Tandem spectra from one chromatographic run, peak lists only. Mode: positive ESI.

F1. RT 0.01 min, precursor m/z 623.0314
- > 30 %: 393.9697, 415.9698, 455.9889, 477.9913, 540.0046, 558.0131, 623.0361
- 5–30 %: 125.9943, 191.9569, 208.9951, 226.9823, 227.9927, 247.9918, 249.9018, 269.9363, 270.9935, 276.9355, 288.9292, 331.9567, 333.9485, 350.9129, 351.9588, 353.9511, 395.9655, 413.9772, 457.9814, 475.9854, 617.4335

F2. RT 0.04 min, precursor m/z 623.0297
- > 30 %: 413.9701, 455.9865, 477.9898, 540.0084, 623.0338
- 5–30 %: 182.9785, 221.9402, 245.9440, 274.9376, 290.0083, 292.9269, 311.9468, 331.9560, 353.9555, 391.9780, 393.9690, 415.9729, 416.9601, 456.9874, 457.9814, 475.9977, 478.9889, 540.0885, 540.9968, 541.9958, 542.0282, 558.0085, 559.0350

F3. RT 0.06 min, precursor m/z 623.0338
- > 30 %: 393.9686, 455.9851, 540.0065, 558.0082, 623.0330
- 5–30 %: 167.9996, 227.9867, 268.9312, 269.9348, 283.1427, 288.0034, 291.9265, 329.9539, 331.9590, 351.9584, 353.9572, 354.9396, 355.4256, 398.8362, 411.9717, 413.9782, 415.9670, 427.9848, 449.1387, 475.5685, 475.9913, 477.9903, 602.0408

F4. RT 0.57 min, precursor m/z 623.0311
- > 30 %: 413.9734, 540.0026, 623.0304
- 5–30 %: 186.9620, 248.9153, 269.9375, 291.9384, 309.9553, 331.9510, 351.9611, 353.9568, 371.9681, 391.9782, 393.9559, 395.9672, 415.9757, 416.9522, 426.0621, 455.9783, 457.9765, 475.9859, 477.9873, 478.9836, 541.0107, 558.0145, 559.0214

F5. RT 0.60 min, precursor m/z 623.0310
- > 30 %: 455.9882, 540.0051, 558.0159, 623.0308
- 5–30 %: 83.0614, 125.9909, 210.0553, 245.9347, 247.2505, 247.9331, 261.1755, 289.9437, 291.9368, 331.9562, 333.9576, 351.9565, 354.9397, 371.9604, 393.9707, 413.9826, 415.9667, 457.9804, 477.9903, 478.9914, 494.0057, 541.0101, 542.0042, 559.0284

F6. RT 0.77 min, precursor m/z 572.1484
- > 30 %: 152.0574
- 5–30 %: 112.0522, 135.0310, 136.0628, 151.8768, 152.0900, 153.0562, 178.0605, 188.0714, 192.0643, 223.0849, 225.0863, 236.1503, 247.0695, 287.0999, 305.0497, 411.2094
- ≤ 5 %: 187.1062, 205.0938, 296.1241, 344.1752, 428.2209

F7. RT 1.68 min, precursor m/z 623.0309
- > 30 %: 540.0060, 541.0072, 558.0168, 623.0267
- 5–30 %: 125.0045, 125.9977, 130.0506, 227.9839, 246.9319, 267.9460, 289.9384, 331.9555, 332.9477, 351.0138, 351.9602, 353.9575, 380.0553, 393.9702, 395.9707, 412.8400, 414.7972, 455.9931, 457.0008, 477.9946, 478.9780, 490.7875, 540.1147, 559.0166

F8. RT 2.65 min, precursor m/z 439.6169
- > 30 %: 136.0619
- 5–30 %: 60.0142, 68.9922, 95.0258, 112.0514, 125.9531, 137.0610, 152.0681, 161.0637, 169.1368, 181.0827, 189.0871, 206.0915, 216.0927, 217.0314, 227.0993, 271.1606, 281.0262, 288.9152, 297.1566, 311.2562, 313.1740, 314.9492, 327.1731, 334.9565, 337.9792, 356.8889, 412.1093

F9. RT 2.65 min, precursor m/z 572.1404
- > 30 %: 136.0618, 152.0577
- 5–30 %: 112.0506, 129.1025, 135.0361, 153.0602, 157.0426, 207.0715, 216.0874, 217.1221, 232.0841, 276.0400, 291.0919, 295.1486, 305.0538, 332.0668, 412.1093, 413.9353, 458.8427, 468.0647, 481.0685, 483.1636, 488.7419, 492.0742, 510.1219, 526.5131, 558.2822, 568.3076

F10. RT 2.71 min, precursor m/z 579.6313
- > 30 %: 112.0527, 136.0632, 216.0903
- 5–30 %: 81.0366, 113.0563, 127.0485, 137.0704, 148.0599, 153.0698, 161.0577, 188.7946, 234.1296, 311.1263, 312.0246, 312.0597, 314.0715, 314.1667, 332.0758, 333.0910, 364.1543, 424.1567, 425.0768, 434.8221, 487.1038, 492.0627, 493.0578, 493.1858, 565.3021

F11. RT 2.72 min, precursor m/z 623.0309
- > 30 %: 475.9927, 477.9842, 540.0074, 558.0212, 623.0295
- 5–30 %: 136.0616, 182.9680, 247.9324, 248.9789, 288.9353, 289.9434, 310.0193, 330.0124, 336.9464, 351.9669, 373.9642, 392.0296, 393.9816, 413.9777, 433.9852, 455.9903, 457.9798, 473.0016, 496.0019, 498.7017, 516.2458, 541.0034, 591.5809

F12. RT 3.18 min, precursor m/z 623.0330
- > 30 %: 540.0065, 558.0146, 623.0346
- 5–30 %: 116.0720, 160.9501, 179.1432, 182.1354, 223.0227, 271.9762, 290.9188, 309.9474, 332.6719, 333.9494, 335.8993, 352.9440, 354.9463, 375.9662, 393.9695, 409.1887, 413.9822, 432.9589, 435.2119, 457.9857, 475.9935, 477.9870, 478.0583, 564.9619, 609.5414

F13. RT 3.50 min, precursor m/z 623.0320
- > 30 %: 393.9707, 455.9926, 540.0067, 541.0037, 558.0139, 623.0308
- 5–30 %: 116.0713, 118.0002, 183.1672, 269.9343, 289.9460, 291.9447, 314.9496, 331.9585, 340.2820, 345.0028, 348.9871, 351.9640, 392.0339, 394.0832, 395.9763, 416.9531, 475.9887, 476.0198, 477.9859, 478.0868, 479.0087, 568.2225

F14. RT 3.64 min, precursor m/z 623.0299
- > 30 %: 393.9695, 413.9744, 475.9902, 477.9980, 540.0086, 541.0065, 623.0338
- 5–30 %: 250.9088, 261.9506, 325.1485, 329.9514, 331.0536, 331.9558, 344.1542, 346.1336, 353.9698, 361.1264, 373.1735, 373.9559, 411.9867, 436.8935, 455.9821, 460.0147, 529.1978, 531.9644, 556.6069, 558.0159, 619.8423

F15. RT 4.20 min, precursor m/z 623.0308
- > 30 %: 393.9661, 415.9716, 455.9836, 475.9952, 477.9961, 478.9927, 540.0076, 541.0046, 623.0333
- 5–30 %: 94.0786, 120.0015, 120.0821, 155.0782, 199.1788, 200.8543, 205.9259, 209.9705, 227.1591, 245.9394, 261.9985, 351.9042, 358.7086, 390.2172, 413.9832, 457.9805, 496.0328, 558.0153, 558.0612

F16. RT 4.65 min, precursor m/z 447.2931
- > 30 %: 447.2920
- 5–30 %: 81.0788, 101.1018, 115.0348, 148.9030, 149.0243, 168.9766, 172.8879, 173.0630, 195.0457, 215.1262, 226.1746, 228.9845, 243.1761, 249.9806, 253.2315, 272.9706, 285.0628, 294.9881, 321.1640, 336.8364, 344.1983, 346.1371, 353.9920, 359.2549, 384.2599, 387.2428, 408.0999

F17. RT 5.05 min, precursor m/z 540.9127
- > 30 %: 153.0013, 200.9554, 210.0728, 352.9503, 354.9452, 379.0320, 380.0351, 381.0298, 540.9170
- 5–30 %: 130.0641, 167.0210, 181.0646, 195.0484, 202.9583, 211.0696, 212.0785, 221.8960, 226.0609, 273.1544, 320.9680, 325.1052, 353.9498, 355.9510, 383.0372, 383.0722, 395.0463, 403.1753, 538.9056

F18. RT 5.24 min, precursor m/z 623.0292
- > 30 %: 477.9912, 540.0049, 558.0197, 623.0298
- 5–30 %: 106.0642, 115.0371, 126.0125, 142.9506, 149.0147, 164.9724, 165.9722, 246.0521, 268.1936, 270.1406, 288.9527, 289.9475, 311.0060, 315.1686, 331.9477, 352.9408, 353.9512, 405.3462, 413.9805, 455.9966, 469.1970, 475.9957, 541.0084, 542.3444

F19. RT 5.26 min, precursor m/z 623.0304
- > 30 %: 540.0059, 623.0323
- 5–30 %: 83.0524, 167.0236, 237.0068, 245.9428, 270.9153, 289.9480, 290.9325, 292.9204, 298.1924, 321.2353, 333.9490, 349.9644, 352.9452, 356.9792, 365.1377, 375.6736, 393.9789, 416.9730, 455.9843, 477.9907, 478.9955, 498.9728, 506.9124, 541.0854, 558.0181, 602.6854

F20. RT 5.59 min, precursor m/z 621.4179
- > 30 %: 477.9907, 540.0096, 621.4158
- 5–30 %: 155.0685, 168.9637, 182.9869, 266.9318, 266.9968, 269.9281, 316.9742, 320.7795, 327.9719, 331.9909, 333.9441, 361.9465, 373.9649, 393.9704, 395.9756, 409.1678, 413.9747, 415.9722, 457.9738, 458.4768, 475.9898, 549.4453, 558.0092, 597.3926, 606.9534

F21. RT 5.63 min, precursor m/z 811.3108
- > 30 %: 425.1358
- 5–30 %: 409.1616, 426.1411, 427.1333
- ≤ 5 %: 138.9129, 141.0531, 162.1124, 172.0812, 216.8645, 221.0767, 233.9077, 267.1337, 319.1083, 326.7742, 365.1149, 366.0956, 405.1977, 410.1587, 431.1618, 446.2206, 457.1454, 565.1087, 581.0690, 644.0066, 644.8342, 674.7845, 717.6846, 735.1555

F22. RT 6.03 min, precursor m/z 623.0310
- > 30 %: 413.9736, 415.9677, 475.9901, 477.9857, 540.0057, 558.0173, 623.0307
- 5–30 %: 125.9976, 171.1774, 216.9843, 248.9820, 288.8508, 290.0345, 311.0001, 311.9381, 331.9561, 351.9603, 393.9725, 410.1864, 429.7303, 455.8326, 455.9861, 463.2215, 478.0403, 508.1166, 540.0660, 541.0078, 605.7730

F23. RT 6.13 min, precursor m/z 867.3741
- > 30 %: 453.1661
- 5–30 %: 437.1924, 454.1709, 455.1705
- ≤ 5 %: 224.9656, 274.1115, 341.2949, 353.2036, 358.7467, 432.0706, 435.3907, 437.1096, 437.2717, 438.2015, 439.2053, 439.2859, 451.2697, 451.9287, 453.0492, 455.0315, 455.2563, 456.1750, 539.0070, 734.7194, 744.3958, 766.3580, 769.0733, 774.9832

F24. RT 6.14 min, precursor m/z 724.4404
- > 30 %: 437.1944, 438.1949
- 5–30 %: 310.0967, 310.2332, 313.0582, 313.3550, 321.0681, 342.3423, 394.9875, 425.2059, 426.7198, 427.2291, 437.2468, 439.1901, 453.1677, 461.3416, 468.8351, 472.9762, 487.0123, 489.1422, 529.1120, 573.1328, 579.1590, 580.5999, 585.8325, 611.0596, 666.4866, 711.3300

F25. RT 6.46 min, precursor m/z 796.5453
- > 30 %: 91.0152, 187.0777, 263.1677, 356.1342, 471.2995, 516.7967, 563.5024, 571.0017, 757.3036, 796.5428
- 5–30 %: 239.0336, 288.9487, 299.1711, 319.2215, 344.7255, 350.2615, 352.9116, 385.2889, 413.2072, 460.1077, 489.7482, 542.2969, 557.1080, 593.3756, 612.2039, 619.3811, 689.0063, 757.0520

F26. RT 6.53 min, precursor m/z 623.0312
- > 30 %: 274.9413, 371.1600, 455.9836, 475.9940, 540.0079, 621.3027, 623.0312
- 5–30 %: 115.0732, 121.0207, 125.9954, 142.9457, 204.9687, 261.0247, 269.9269, 277.8727, 293.0010, 293.2120, 331.9567, 337.0479, 338.2021, 351.9630, 353.9474, 358.9799, 373.9609, 393.9691, 457.9878, 540.9933, 559.0303

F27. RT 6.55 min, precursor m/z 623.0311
- > 30 %: 540.0076, 623.0300
- 5–30 %: 106.9935, 117.9634, 167.0647, 204.9743, 212.9131, 281.8465, 282.2371, 290.9222, 291.9355, 311.9439, 333.9443, 339.2265, 344.9583, 347.9664, 352.9432, 354.9356, 395.9714, 433.0003, 455.9840, 473.0190, 536.7429, 540.9874, 558.0235, 602.0250, 621.0153, 621.4089

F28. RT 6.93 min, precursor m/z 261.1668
- > 30 %: 146.0610, 147.0681, 175.0635, 176.0645
- 5–30 %: 49.9263, 102.9470, 104.0535, 106.0621, 112.9888, 118.0887, 129.0546, 130.0846, 132.0463, 133.0487, 133.0693, 162.0491, 167.0313, 177.0608, 183.0891, 184.1018, 186.0587, 188.0712, 189.0726, 190.0861, 200.1086, 202.0790, 207.0617, 261.1696

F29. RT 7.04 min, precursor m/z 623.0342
- > 30 %: 455.9836, 475.9899, 540.0031, 558.0226, 623.0339
- 5–30 %: 80.0955, 164.9261, 173.0760, 185.0848, 232.0930, 247.9278, 265.0071, 283.0792, 292.9307, 321.0605, 335.2074, 343.2141, 355.0960, 368.2702, 373.9506, 391.9745, 393.9814, 438.0363, 443.2648, 477.9944, 499.9720, 541.0034, 559.0101

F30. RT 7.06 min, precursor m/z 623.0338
- > 30 %: 176.9912, 283.0173, 289.9398, 329.9566, 341.3076, 409.6673, 415.9686, 443.2553, 455.9845, 477.9889, 540.0087, 623.0278
- 5–30 %: 155.0114, 220.9790, 225.0190, 245.9083, 252.9720, 258.9413, 265.0066, 342.3161, 344.3051, 351.9733, 393.9726, 413.9861, 457.9836, 576.3775, 578.5701, 621.3162

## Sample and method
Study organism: Homo sapiens
Instrument: maXis
Preparation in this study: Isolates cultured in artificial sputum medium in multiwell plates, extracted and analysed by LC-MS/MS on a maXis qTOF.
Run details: material: culture; medium: artificial sputum medium
Dataset: CF Strains ASM Media
